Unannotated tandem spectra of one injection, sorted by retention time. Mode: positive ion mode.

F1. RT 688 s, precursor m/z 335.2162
mz 81.071 | rel_int 10; mz 93.072 | rel_int 12; mz 95.086 | rel_int 9; mz 105.070 | rel_int 11; mz 107.085 | rel_int 11; mz 109.065 | rel_int 16; mz 119.084 | rel_int 18; mz 121.102 | rel_int 100; mz 122.108 | rel_int 13; mz 147.115 | rel_int 9; mz 159.114 | rel_int 10; mz 169.100 | rel_int 9; mz 213.127 | rel_int 29; mz 214.126 | rel_int 9

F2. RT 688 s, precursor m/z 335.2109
mz 79.054 | rel_int 10; mz 93.069 | rel_int 23; mz 105.070 | rel_int 10; mz 109.065 | rel_int 10; mz 119.086 | rel_int 21; mz 121.100 | rel_int 100; mz 122.104 | rel_int 23; mz 135.077 | rel_int 12; mz 145.098 | rel_int 9; mz 151.074 | rel_int 12; mz 159.117 | rel_int 12; mz 161.133 | rel_int 15; mz 213.126 | rel_int 40; mz 214.138 | rel_int 9

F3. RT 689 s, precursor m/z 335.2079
mz 81.071 | rel_int 12; mz 93.071 | rel_int 25; mz 105.070 | rel_int 10; mz 119.085 | rel_int 17; mz 121.101 | rel_int 100; mz 122.104 | rel_int 22; mz 151.076 | rel_int 10; mz 159.118 | rel_int 12; mz 161.132 | rel_int 15; mz 171.104 | rel_int 9; mz 185.129 | rel_int 12; mz 195.118 | rel_int 12; mz 213.127 | rel_int 62; mz 214.132 | rel_int 14

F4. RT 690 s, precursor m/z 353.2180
mz 81.069 | rel_int 8; mz 93.069 | rel_int 13; mz 119.085 | rel_int 12; mz 121.101 | rel_int 100; mz 122.104 | rel_int 11; mz 145.101 | rel_int 8; mz 159.115 | rel_int 8; mz 161.133 | rel_int 9; mz 185.132 | rel_int 9; mz 195.112 | rel_int 8; mz 213.127 | rel_int 67; mz 214.132 | rel_int 15; mz 271.205 | rel_int 7; mz 299.200 | rel_int 14

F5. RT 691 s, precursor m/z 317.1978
mz 81.069 | rel_int 32; mz 93.071 | rel_int 59; mz 95.086 | rel_int 25; mz 105.070 | rel_int 25; mz 107.084 | rel_int 47; mz 119.085 | rel_int 49; mz 121.101 | rel_int 82; mz 145.104 | rel_int 33; mz 159.116 | rel_int 72; mz 161.132 | rel_int 46; mz 185.134 | rel_int 35; mz 195.118 | rel_int 27; mz 213.126 | rel_int 100; mz 214.135 | rel_int 25

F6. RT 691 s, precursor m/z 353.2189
mz 81.070 | rel_int 6; mz 93.069 | rel_int 11; mz 119.086 | rel_int 11; mz 121.101 | rel_int 100; mz 122.105 | rel_int 10; mz 123.116 | rel_int 6; mz 159.116 | rel_int 7; mz 161.130 | rel_int 5; mz 185.134 | rel_int 8; mz 195.113 | rel_int 9; mz 213.127 | rel_int 61; mz 214.133 | rel_int 10; mz 271.202 | rel_int 6; mz 299.199 | rel_int 14

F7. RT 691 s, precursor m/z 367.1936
mz 81.070 | rel_int 22; mz 107.084 | rel_int 25; mz 109.063 | rel_int 44; mz 119.085 | rel_int 17; mz 121.101 | rel_int 100; mz 135.077 | rel_int 19; mz 149.094 | rel_int 17; mz 159.115 | rel_int 19; mz 161.094 | rel_int 26; mz 163.073 | rel_int 16; mz 165.092 | rel_int 26; mz 267.170 | rel_int 18; mz 285.184 | rel_int 21; mz 295.168 | rel_int 16

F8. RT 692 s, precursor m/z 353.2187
mz 93.069 | rel_int 11; mz 119.085 | rel_int 12; mz 121.101 | rel_int 100; mz 122.103 | rel_int 11; mz 135.117 | rel_int 7; mz 145.102 | rel_int 6; mz 159.119 | rel_int 7; mz 161.134 | rel_int 7; mz 185.132 | rel_int 7; mz 195.115 | rel_int 7; mz 213.128 | rel_int 61; mz 214.133 | rel_int 11; mz 271.199 | rel_int 5; mz 299.200 | rel_int 11

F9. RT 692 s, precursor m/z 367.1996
mz 81.070 | rel_int 22; mz 93.069 | rel_int 21; mz 105.071 | rel_int 18; mz 109.066 | rel_int 30; mz 121.101 | rel_int 100; mz 135.080 | rel_int 14; mz 137.096 | rel_int 20; mz 147.080 | rel_int 21; mz 161.094 | rel_int 27; mz 165.092 | rel_int 28; mz 203.109 | rel_int 18; mz 209.134 | rel_int 15; mz 267.176 | rel_int 16; mz 295.164 | rel_int 18

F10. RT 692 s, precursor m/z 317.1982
mz 81.073 | rel_int 16; mz 93.069 | rel_int 34; mz 95.085 | rel_int 16; mz 105.072 | rel_int 19; mz 107.085 | rel_int 39; mz 119.088 | rel_int 33; mz 121.101 | rel_int 68; mz 145.099 | rel_int 24; mz 157.100 | rel_int 29; mz 159.116 | rel_int 40; mz 161.132 | rel_int 24; mz 185.130 | rel_int 17; mz 213.125 | rel_int 100; mz 271.204 | rel_int 19

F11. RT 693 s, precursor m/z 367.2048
mz 81.069 | rel_int 36; mz 95.084 | rel_int 30; mz 105.070 | rel_int 22; mz 109.066 | rel_int 40; mz 119.088 | rel_int 32; mz 121.099 | rel_int 100; mz 135.080 | rel_int 23; mz 161.094 | rel_int 22; mz 165.091 | rel_int 29; mz 179.104 | rel_int 38; mz 285.182 | rel_int 25; mz 295.166 | rel_int 22; mz 303.203 | rel_int 29; mz 313.173 | rel_int 22

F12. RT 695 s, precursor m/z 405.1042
mz 159.134 | rel_int 20; mz 163.112 | rel_int 25; mz 329.099 | rel_int 20; mz 347.077 | rel_int 55; mz 347.131 | rel_int 21; mz 355.076 | rel_int 24; mz 372.087 | rel_int 77; mz 373.099 | rel_int 40; mz 375.066 | rel_int 100; mz 376.083 | rel_int 23; mz 389.090 | rel_int 45; mz 390.101 | rel_int 62; mz 391.100 | rel_int 41; mz 391.147 | rel_int 21

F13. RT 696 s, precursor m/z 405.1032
mz 135.080 | rel_int 19; mz 329.070 | rel_int 15; mz 341.058 | rel_int 16; mz 343.036 | rel_int 15; mz 344.085 | rel_int 35; mz 347.080 | rel_int 66; mz 372.084 | rel_int 100; mz 372.142 | rel_int 31; mz 373.090 | rel_int 17; mz 375.070 | rel_int 71; mz 376.071 | rel_int 32; mz 389.087 | rel_int 32; mz 390.091 | rel_int 80; mz 391.095 | rel_int 32

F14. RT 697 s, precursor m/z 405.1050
mz 208.101 | rel_int 10; mz 343.054 | rel_int 12; mz 344.077 | rel_int 18; mz 347.082 | rel_int 64; mz 357.070 | rel_int 10; mz 359.114 | rel_int 12; mz 372.090 | rel_int 55; mz 373.096 | rel_int 13; mz 375.068 | rel_int 59; mz 376.075 | rel_int 19; mz 389.082 | rel_int 20; mz 390.089 | rel_int 100; mz 391.096 | rel_int 12; mz 392.092 | rel_int 10

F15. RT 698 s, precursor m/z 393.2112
mz 95.088 | rel_int 11; mz 107.085 | rel_int 9; mz 133.099 | rel_int 12; mz 135.081 | rel_int 100; mz 136.085 | rel_int 8; mz 137.095 | rel_int 10; mz 147.075 | rel_int 6; mz 149.096 | rel_int 7; mz 161.095 | rel_int 20; mz 173.096 | rel_int 14; mz 175.109 | rel_int 8; mz 269.192 | rel_int 13; mz 297.180 | rel_int 10; mz 298.190 | rel_int 6

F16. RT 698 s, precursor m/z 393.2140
mz 107.084 | rel_int 9; mz 119.086 | rel_int 9; mz 121.101 | rel_int 12; mz 133.099 | rel_int 13; mz 135.080 | rel_int 100; mz 136.083 | rel_int 11; mz 137.095 | rel_int 6; mz 149.095 | rel_int 14; mz 161.094 | rel_int 24; mz 173.095 | rel_int 7; mz 175.111 | rel_int 7; mz 241.196 | rel_int 8; mz 269.186 | rel_int 14; mz 297.183 | rel_int 11

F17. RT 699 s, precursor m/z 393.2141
mz 81.071 | rel_int 5; mz 95.086 | rel_int 6; mz 105.069 | rel_int 6; mz 107.083 | rel_int 5; mz 111.043 | rel_int 5; mz 121.100 | rel_int 8; mz 133.103 | rel_int 13; mz 135.080 | rel_int 100; mz 136.083 | rel_int 10; mz 149.096 | rel_int 11; mz 161.096 | rel_int 33; mz 251.170 | rel_int 5; mz 269.190 | rel_int 14; mz 297.183 | rel_int 9

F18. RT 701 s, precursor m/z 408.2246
mz 107.083 | rel_int 5; mz 135.080 | rel_int 100; mz 136.082 | rel_int 13; mz 159.081 | rel_int 8; mz 161.096 | rel_int 34; mz 173.095 | rel_int 6; mz 211.114 | rel_int 6; mz 253.163 | rel_int 7; mz 257.113 | rel_int 8; mz 267.174 | rel_int 6; mz 295.168 | rel_int 14; mz 296.171 | rel_int 5; mz 297.189 | rel_int 5; mz 313.179 | rel_int 7

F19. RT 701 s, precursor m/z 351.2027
mz 81.070 | rel_int 8; mz 93.070 | rel_int 18; mz 95.087 | rel_int 9; mz 105.072 | rel_int 11; mz 107.086 | rel_int 13; mz 109.063 | rel_int 10; mz 119.086 | rel_int 10; mz 121.100 | rel_int 100; mz 122.106 | rel_int 13; mz 123.114 | rel_int 9; mz 135.116 | rel_int 9; mz 151.073 | rel_int 21; mz 177.129 | rel_int 10; mz 297.181 | rel_int 9

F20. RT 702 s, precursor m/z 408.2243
mz 93.069 | rel_int 7; mz 133.098 | rel_int 8; mz 135.080 | rel_int 100; mz 136.085 | rel_int 7; mz 149.092 | rel_int 6; mz 159.081 | rel_int 8; mz 161.097 | rel_int 33; mz 173.095 | rel_int 6; mz 211.110 | rel_int 7; mz 257.120 | rel_int 6; mz 267.172 | rel_int 8; mz 295.168 | rel_int 14; mz 297.181 | rel_int 6; mz 313.184 | rel_int 8

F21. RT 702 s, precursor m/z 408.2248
mz 93.069 | rel_int 6; mz 107.085 | rel_int 5; mz 131.084 | rel_int 5; mz 135.081 | rel_int 100; mz 136.086 | rel_int 7; mz 161.097 | rel_int 27; mz 175.108 | rel_int 5; mz 177.089 | rel_int 5; mz 211.113 | rel_int 5; mz 253.163 | rel_int 6; mz 257.119 | rel_int 5; mz 267.168 | rel_int 6; mz 295.164 | rel_int 18; mz 313.176 | rel_int 11

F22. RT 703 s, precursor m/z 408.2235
mz 135.079 | rel_int 100; mz 136.085 | rel_int 8; mz 159.081 | rel_int 8; mz 161.097 | rel_int 33; mz 173.094 | rel_int 8; mz 211.113 | rel_int 7; mz 245.114 | rel_int 6; mz 253.151 | rel_int 5; mz 257.116 | rel_int 7; mz 267.173 | rel_int 10; mz 295.167 | rel_int 20; mz 296.174 | rel_int 6; mz 297.188 | rel_int 5; mz 313.183 | rel_int 13

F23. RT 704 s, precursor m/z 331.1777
mz 91.056 | rel_int 13; mz 93.069 | rel_int 17; mz 95.085 | rel_int 11; mz 105.070 | rel_int 19; mz 107.085 | rel_int 16; mz 119.085 | rel_int 16; mz 121.101 | rel_int 39; mz 123.080 | rel_int 12; mz 131.083 | rel_int 12; mz 135.080 | rel_int 100; mz 136.083 | rel_int 9; mz 147.117 | rel_int 10; mz 159.115 | rel_int 8; mz 161.099 | rel_int 22

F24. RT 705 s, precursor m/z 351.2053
mz 81.069 | rel_int 23; mz 93.069 | rel_int 15; mz 105.069 | rel_int 16; mz 107.085 | rel_int 14; mz 109.065 | rel_int 10; mz 119.088 | rel_int 12; mz 121.100 | rel_int 100; mz 122.106 | rel_int 16; mz 123.116 | rel_int 11; mz 135.117 | rel_int 17; mz 145.106 | rel_int 11; mz 151.077 | rel_int 29; mz 159.111 | rel_int 15; mz 297.185 | rel_int 14

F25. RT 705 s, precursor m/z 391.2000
mz 95.086 | rel_int 10; mz 95.102 | rel_int 11; mz 107.086 | rel_int 14; mz 121.101 | rel_int 7; mz 133.101 | rel_int 16; mz 135.080 | rel_int 100; mz 149.094 | rel_int 10; mz 159.080 | rel_int 10; mz 161.097 | rel_int 25; mz 169.113 | rel_int 7; mz 173.096 | rel_int 12; mz 175.112 | rel_int 10; mz 295.169 | rel_int 11; mz 297.179 | rel_int 6

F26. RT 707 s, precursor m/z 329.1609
mz 79.054 | rel_int 16; mz 93.070 | rel_int 22; mz 105.069 | rel_int 83; mz 107.086 | rel_int 13; mz 119.085 | rel_int 30; mz 121.101 | rel_int 15; mz 131.085 | rel_int 12; mz 133.064 | rel_int 43; mz 135.081 | rel_int 100; mz 147.116 | rel_int 12; mz 151.077 | rel_int 27; mz 161.097 | rel_int 19; mz 163.074 | rel_int 13; mz 177.093 | rel_int 33

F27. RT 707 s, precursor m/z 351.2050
mz 81.070 | rel_int 33; mz 93.071 | rel_int 16; mz 95.087 | rel_int 12; mz 107.085 | rel_int 17; mz 109.064 | rel_int 16; mz 119.085 | rel_int 15; mz 121.101 | rel_int 100; mz 139.112 | rel_int 15; mz 145.102 | rel_int 12; mz 149.094 | rel_int 9; mz 151.074 | rel_int 16; mz 157.100 | rel_int 10; mz 167.105 | rel_int 13; mz 315.187 | rel_int 10

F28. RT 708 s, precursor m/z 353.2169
mz 69.067 | rel_int 14; mz 81.071 | rel_int 100; mz 93.071 | rel_int 15; mz 105.070 | rel_int 20; mz 107.086 | rel_int 30; mz 109.064 | rel_int 63; mz 119.087 | rel_int 27; mz 121.101 | rel_int 78; mz 122.103 | rel_int 21; mz 123.117 | rel_int 15; mz 133.096 | rel_int 15; mz 139.113 | rel_int 56; mz 149.097 | rel_int 20; mz 167.106 | rel_int 39

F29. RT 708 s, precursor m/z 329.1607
mz 79.053 | rel_int 17; mz 91.055 | rel_int 20; mz 93.069 | rel_int 29; mz 105.070 | rel_int 100; mz 107.086 | rel_int 20; mz 119.085 | rel_int 25; mz 133.064 | rel_int 50; mz 135.081 | rel_int 42; mz 145.102 | rel_int 14; mz 147.084 | rel_int 18; mz 151.074 | rel_int 33; mz 159.080 | rel_int 19; mz 161.099 | rel_int 15; mz 177.089 | rel_int 38

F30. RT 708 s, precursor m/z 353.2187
mz 69.069 | rel_int 20; mz 81.070 | rel_int 100; mz 93.069 | rel_int 17; mz 95.085 | rel_int 19; mz 105.070 | rel_int 13; mz 107.085 | rel_int 25; mz 109.066 | rel_int 43; mz 111.114 | rel_int 19; mz 121.101 | rel_int 64; mz 139.112 | rel_int 59; mz 149.097 | rel_int 15; mz 161.130 | rel_int 16; mz 167.107 | rel_int 51; mz 189.127 | rel_int 14

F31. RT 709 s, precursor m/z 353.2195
mz 69.068 | rel_int 25; mz 81.069 | rel_int 100; mz 93.068 | rel_int 29; mz 95.086 | rel_int 17; mz 107.084 | rel_int 34; mz 109.065 | rel_int 76; mz 111.116 | rel_int 18; mz 119.088 | rel_int 22; mz 121.100 | rel_int 59; mz 139.112 | rel_int 81; mz 149.094 | rel_int 31; mz 151.077 | rel_int 20; mz 161.132 | rel_int 18; mz 167.107 | rel_int 72

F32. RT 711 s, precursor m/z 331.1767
mz 69.069 | rel_int 61; mz 79.054 | rel_int 48; mz 91.052 | rel_int 42; mz 93.070 | rel_int 99; mz 105.070 | rel_int 70; mz 107.085 | rel_int 76; mz 119.086 | rel_int 85; mz 121.100 | rel_int 93; mz 135.081 | rel_int 100; mz 147.081 | rel_int 65; mz 159.117 | rel_int 51; mz 165.089 | rel_int 57; mz 177.089 | rel_int 66; mz 261.111 | rel_int 53

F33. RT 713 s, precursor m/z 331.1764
mz 69.070 | rel_int 49; mz 79.053 | rel_int 42; mz 93.069 | rel_int 69; mz 107.086 | rel_int 52; mz 119.085 | rel_int 87; mz 121.102 | rel_int 51; mz 135.081 | rel_int 100; mz 147.080 | rel_int 60; mz 159.081 | rel_int 39; mz 159.117 | rel_int 48; mz 163.075 | rel_int 47; mz 165.091 | rel_int 46; mz 177.090 | rel_int 76; mz 261.115 | rel_int 45

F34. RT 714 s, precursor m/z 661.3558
mz 135.078 | rel_int 12; mz 159.081 | rel_int 18; mz 165.095 | rel_int 7; mz 311.167 | rel_int 8; mz 313.175 | rel_int 60; mz 313.252 | rel_int 8; mz 314.186 | rel_int 13; mz 315.190 | rel_int 8; mz 331.191 | rel_int 100; mz 332.196 | rel_int 14; mz 643.361 | rel_int 29; mz 643.513 | rel_int 7; mz 644.357 | rel_int 18; mz 645.361 | rel_int 10

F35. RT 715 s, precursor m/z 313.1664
mz 69.067 | rel_int 18; mz 93.070 | rel_int 20; mz 105.069 | rel_int 19; mz 107.084 | rel_int 20; mz 119.085 | rel_int 47; mz 121.102 | rel_int 30; mz 133.098 | rel_int 19; mz 135.078 | rel_int 21; mz 148.085 | rel_int 100; mz 149.091 | rel_int 16; mz 159.080 | rel_int 39; mz 159.114 | rel_int 16; mz 161.121 | rel_int 14; mz 211.108 | rel_int 16

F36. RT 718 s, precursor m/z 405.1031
mz 341.119 | rel_int 12; mz 345.068 | rel_int 12; mz 357.121 | rel_int 13; mz 359.071 | rel_int 12; mz 372.084 | rel_int 49; mz 373.123 | rel_int 12; mz 375.078 | rel_int 38; mz 376.080 | rel_int 15; mz 389.088 | rel_int 45; mz 390.091 | rel_int 100; mz 391.098 | rel_int 22; mz 392.134 | rel_int 14

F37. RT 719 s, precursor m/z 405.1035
mz 316.110 | rel_int 6; mz 341.052 | rel_int 7; mz 344.091 | rel_int 8; mz 345.076 | rel_int 7; mz 347.072 | rel_int 21; mz 357.062 | rel_int 18; mz 372.079 | rel_int 45; mz 373.091 | rel_int 20; mz 375.071 | rel_int 78; mz 376.074 | rel_int 13; mz 389.086 | rel_int 63; mz 389.184 | rel_int 9; mz 390.093 | rel_int 100; mz 391.097 | rel_int 21

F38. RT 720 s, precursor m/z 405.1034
mz 329.066 | rel_int 5; mz 341.066 | rel_int 6; mz 347.077 | rel_int 22; mz 357.059 | rel_int 20; mz 358.076 | rel_int 5; mz 360.064 | rel_int 5; mz 361.086 | rel_int 5; mz 372.082 | rel_int 32; mz 373.084 | rel_int 10; mz 375.069 | rel_int 52; mz 376.078 | rel_int 11; mz 389.086 | rel_int 46; mz 390.092 | rel_int 100; mz 391.099 | rel_int 21

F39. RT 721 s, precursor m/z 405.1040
mz 329.067 | rel_int 6; mz 341.064 | rel_int 6; mz 344.088 | rel_int 7; mz 347.077 | rel_int 19; mz 357.059 | rel_int 19; mz 360.085 | rel_int 5; mz 372.082 | rel_int 42; mz 373.085 | rel_int 14; mz 375.070 | rel_int 64; mz 376.077 | rel_int 11; mz 389.085 | rel_int 42; mz 390.093 | rel_int 100; mz 391.097 | rel_int 25; mz 392.101 | rel_int 4

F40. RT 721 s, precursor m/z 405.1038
mz 329.065 | rel_int 6; mz 341.063 | rel_int 5; mz 344.083 | rel_int 7; mz 347.076 | rel_int 17; mz 357.061 | rel_int 18; mz 361.087 | rel_int 5; mz 372.084 | rel_int 38; mz 373.087 | rel_int 10; mz 375.071 | rel_int 51; mz 376.071 | rel_int 11; mz 389.086 | rel_int 38; mz 390.092 | rel_int 100; mz 391.095 | rel_int 21

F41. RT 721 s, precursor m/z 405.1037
mz 329.064 | rel_int 6; mz 341.063 | rel_int 5; mz 344.085 | rel_int 6; mz 347.076 | rel_int 20; mz 357.059 | rel_int 17; mz 359.070 | rel_int 5; mz 372.082 | rel_int 38; mz 373.088 | rel_int 9; mz 375.069 | rel_int 54; mz 376.073 | rel_int 13; mz 389.086 | rel_int 45; mz 390.093 | rel_int 100; mz 391.095 | rel_int 21

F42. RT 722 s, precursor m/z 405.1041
mz 329.065 | rel_int 6; mz 341.067 | rel_int 5; mz 344.085 | rel_int 6; mz 347.075 | rel_int 17; mz 357.059 | rel_int 18; mz 361.091 | rel_int 4; mz 372.082 | rel_int 35; mz 373.088 | rel_int 11; mz 375.070 | rel_int 54; mz 376.070 | rel_int 12; mz 389.084 | rel_int 41; mz 390.093 | rel_int 100; mz 391.095 | rel_int 21

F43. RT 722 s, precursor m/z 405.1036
mz 329.063 | rel_int 6; mz 341.063 | rel_int 5; mz 344.085 | rel_int 7; mz 347.074 | rel_int 17; mz 357.060 | rel_int 18; mz 359.075 | rel_int 5; mz 361.090 | rel_int 4; mz 372.082 | rel_int 36; mz 373.086 | rel_int 12; mz 375.068 | rel_int 53; mz 376.074 | rel_int 13; mz 389.085 | rel_int 43; mz 390.092 | rel_int 100; mz 391.096 | rel_int 22

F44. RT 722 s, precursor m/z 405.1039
mz 329.063 | rel_int 5; mz 341.067 | rel_int 5; mz 344.087 | rel_int 5; mz 347.076 | rel_int 20; mz 357.060 | rel_int 18; mz 372.082 | rel_int 34; mz 373.092 | rel_int 10; mz 375.069 | rel_int 49; mz 376.073 | rel_int 10; mz 389.085 | rel_int 39; mz 390.093 | rel_int 100; mz 391.095 | rel_int 20

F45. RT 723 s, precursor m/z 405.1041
mz 329.066 | rel_int 4; mz 341.064 | rel_int 5; mz 344.085 | rel_int 6; mz 347.074 | rel_int 16; mz 357.059 | rel_int 17; mz 358.067 | rel_int 4; mz 372.083 | rel_int 32; mz 373.089 | rel_int 11; mz 375.071 | rel_int 53; mz 376.074 | rel_int 12; mz 389.085 | rel_int 40; mz 390.093 | rel_int 100; mz 391.097 | rel_int 19

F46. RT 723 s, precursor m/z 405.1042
mz 329.066 | rel_int 5; mz 341.064 | rel_int 5; mz 344.085 | rel_int 6; mz 347.074 | rel_int 15; mz 357.061 | rel_int 18; mz 372.082 | rel_int 34; mz 373.087 | rel_int 11; mz 375.071 | rel_int 54; mz 376.072 | rel_int 12; mz 389.086 | rel_int 43; mz 390.093 | rel_int 100; mz 391.096 | rel_int 17

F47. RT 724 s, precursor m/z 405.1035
mz 329.064 | rel_int 5; mz 341.065 | rel_int 5; mz 344.086 | rel_int 8; mz 347.076 | rel_int 19; mz 357.060 | rel_int 15; mz 372.083 | rel_int 35; mz 373.090 | rel_int 9; mz 375.071 | rel_int 52; mz 376.074 | rel_int 10; mz 389.086 | rel_int 42; mz 390.093 | rel_int 100; mz 391.096 | rel_int 19

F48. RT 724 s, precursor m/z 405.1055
mz 344.088 | rel_int 7; mz 347.075 | rel_int 20; mz 348.078 | rel_int 4; mz 357.060 | rel_int 20; mz 358.060 | rel_int 4; mz 361.093 | rel_int 5; mz 372.084 | rel_int 35; mz 373.088 | rel_int 10; mz 375.070 | rel_int 53; mz 376.073 | rel_int 12; mz 389.085 | rel_int 43; mz 390.093 | rel_int 100; mz 391.095 | rel_int 21

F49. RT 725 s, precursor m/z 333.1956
mz 81.069 | rel_int 13; mz 91.054 | rel_int 11; mz 93.069 | rel_int 19; mz 105.073 | rel_int 9; mz 107.085 | rel_int 9; mz 119.084 | rel_int 25; mz 121.100 | rel_int 100; mz 122.105 | rel_int 16; mz 137.094 | rel_int 10; mz 145.097 | rel_int 9; mz 151.079 | rel_int 8; mz 159.113 | rel_int 10; mz 187.114 | rel_int 12; mz 213.122 | rel_int 8

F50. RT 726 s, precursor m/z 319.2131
mz 81.069 | rel_int 25; mz 91.055 | rel_int 11; mz 93.070 | rel_int 22; mz 95.084 | rel_int 26; mz 105.067 | rel_int 26; mz 107.087 | rel_int 19; mz 109.099 | rel_int 16; mz 119.087 | rel_int 20; mz 121.101 | rel_int 100; mz 123.116 | rel_int 14; mz 147.117 | rel_int 23; mz 153.091 | rel_int 15; mz 159.113 | rel_int 16; mz 165.130 | rel_int 16

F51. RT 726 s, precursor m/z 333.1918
mz 91.055 | rel_int 11; mz 93.069 | rel_int 25; mz 95.085 | rel_int 14; mz 105.069 | rel_int 15; mz 107.086 | rel_int 15; mz 109.104 | rel_int 11; mz 119.086 | rel_int 35; mz 121.101 | rel_int 100; mz 135.080 | rel_int 12; mz 137.096 | rel_int 15; mz 159.115 | rel_int 19; mz 161.132 | rel_int 15; mz 185.134 | rel_int 9; mz 187.110 | rel_int 19

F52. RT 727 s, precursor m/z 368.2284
mz 93.071 | rel_int 27; mz 107.085 | rel_int 28; mz 109.101 | rel_int 21; mz 121.100 | rel_int 100; mz 125.099 | rel_int 24; mz 135.079 | rel_int 34; mz 137.095 | rel_int 21; mz 147.119 | rel_int 25; mz 161.133 | rel_int 49; mz 165.090 | rel_int 41; mz 189.129 | rel_int 39; mz 269.187 | rel_int 25; mz 287.203 | rel_int 21; mz 315.191 | rel_int 49

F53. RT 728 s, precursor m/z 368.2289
mz 93.068 | rel_int 24; mz 107.084 | rel_int 32; mz 109.101 | rel_int 30; mz 111.080 | rel_int 21; mz 121.099 | rel_int 100; mz 123.079 | rel_int 20; mz 135.080 | rel_int 48; mz 149.097 | rel_int 22; mz 161.094 | rel_int 24; mz 161.133 | rel_int 31; mz 165.090 | rel_int 35; mz 189.127 | rel_int 37; mz 297.181 | rel_int 32; mz 315.191 | rel_int 41

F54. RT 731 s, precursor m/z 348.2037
mz 93.068 | rel_int 13; mz 105.068 | rel_int 5; mz 119.085 | rel_int 100; mz 120.090 | rel_int 10; mz 121.063 | rel_int 6; mz 121.102 | rel_int 10; mz 131.082 | rel_int 5; mz 135.083 | rel_int 11; mz 153.091 | rel_int 8; mz 161.092 | rel_int 5; mz 165.091 | rel_int 5; mz 177.090 | rel_int 5; mz 187.109 | rel_int 8; mz 217.117 | rel_int 6

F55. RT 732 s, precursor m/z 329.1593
mz 91.054 | rel_int 11; mz 93.070 | rel_int 16; mz 105.071 | rel_int 16; mz 107.086 | rel_int 13; mz 119.086 | rel_int 100; mz 121.102 | rel_int 15; mz 131.083 | rel_int 10; mz 133.065 | rel_int 9; mz 135.081 | rel_int 13; mz 137.096 | rel_int 12; mz 149.099 | rel_int 8; mz 159.081 | rel_int 9; mz 177.091 | rel_int 41; mz 203.105 | rel_int 13

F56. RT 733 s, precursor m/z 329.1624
mz 69.034 | rel_int 40; mz 79.053 | rel_int 19; mz 93.069 | rel_int 20; mz 105.071 | rel_int 30; mz 107.085 | rel_int 34; mz 119.085 | rel_int 100; mz 131.086 | rel_int 17; mz 135.081 | rel_int 39; mz 137.095 | rel_int 28; mz 149.096 | rel_int 37; mz 151.072 | rel_int 20; mz 175.107 | rel_int 16; mz 177.090 | rel_int 88; mz 203.107 | rel_int 43

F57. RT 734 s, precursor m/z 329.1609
mz 69.033 | rel_int 69; mz 93.069 | rel_int 27; mz 105.070 | rel_int 46; mz 107.085 | rel_int 41; mz 119.085 | rel_int 88; mz 121.101 | rel_int 40; mz 131.082 | rel_int 34; mz 135.080 | rel_int 53; mz 137.096 | rel_int 58; mz 149.095 | rel_int 30; mz 157.100 | rel_int 22; mz 177.089 | rel_int 100; mz 178.095 | rel_int 25; mz 203.106 | rel_int 50

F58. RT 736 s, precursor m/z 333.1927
mz 69.032 | rel_int 71; mz 69.069 | rel_int 56; mz 81.071 | rel_int 37; mz 93.070 | rel_int 77; mz 105.069 | rel_int 43; mz 107.085 | rel_int 54; mz 109.064 | rel_int 32; mz 119.086 | rel_int 81; mz 121.100 | rel_int 100; mz 135.081 | rel_int 34; mz 137.096 | rel_int 51; mz 159.115 | rel_int 41; mz 161.131 | rel_int 74; mz 189.127 | rel_int 31

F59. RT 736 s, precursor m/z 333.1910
mz 69.033 | rel_int 54; mz 69.069 | rel_int 69; mz 81.069 | rel_int 60; mz 93.069 | rel_int 100; mz 105.069 | rel_int 54; mz 107.085 | rel_int 51; mz 109.066 | rel_int 32; mz 119.086 | rel_int 72; mz 121.100 | rel_int 93; mz 135.080 | rel_int 42; mz 137.094 | rel_int 48; mz 161.131 | rel_int 75; mz 189.126 | rel_int 40; mz 203.104 | rel_int 40

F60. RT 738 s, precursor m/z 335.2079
mz 81.071 | rel_int 30; mz 93.070 | rel_int 100; mz 105.070 | rel_int 28; mz 107.085 | rel_int 46; mz 119.086 | rel_int 44; mz 121.101 | rel_int 33; mz 123.116 | rel_int 33; mz 153.091 | rel_int 52; mz 159.115 | rel_int 29; mz 161.131 | rel_int 58; mz 189.125 | rel_int 37; mz 207.134 | rel_int 35; mz 213.126 | rel_int 34; mz 299.198 | rel_int 51

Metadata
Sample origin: Eremophila foliosissima
Acquired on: micrOTOF-Q II
Preparation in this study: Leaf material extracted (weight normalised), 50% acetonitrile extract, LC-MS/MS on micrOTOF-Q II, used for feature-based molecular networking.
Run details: phylogenetic clade: h12; material: leaf extract; setting: eremean
Dataset: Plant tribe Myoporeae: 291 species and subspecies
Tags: Eremophila, Scrophulariaceae, Myoporeae, diterpenoid, serrulatane, viscidane
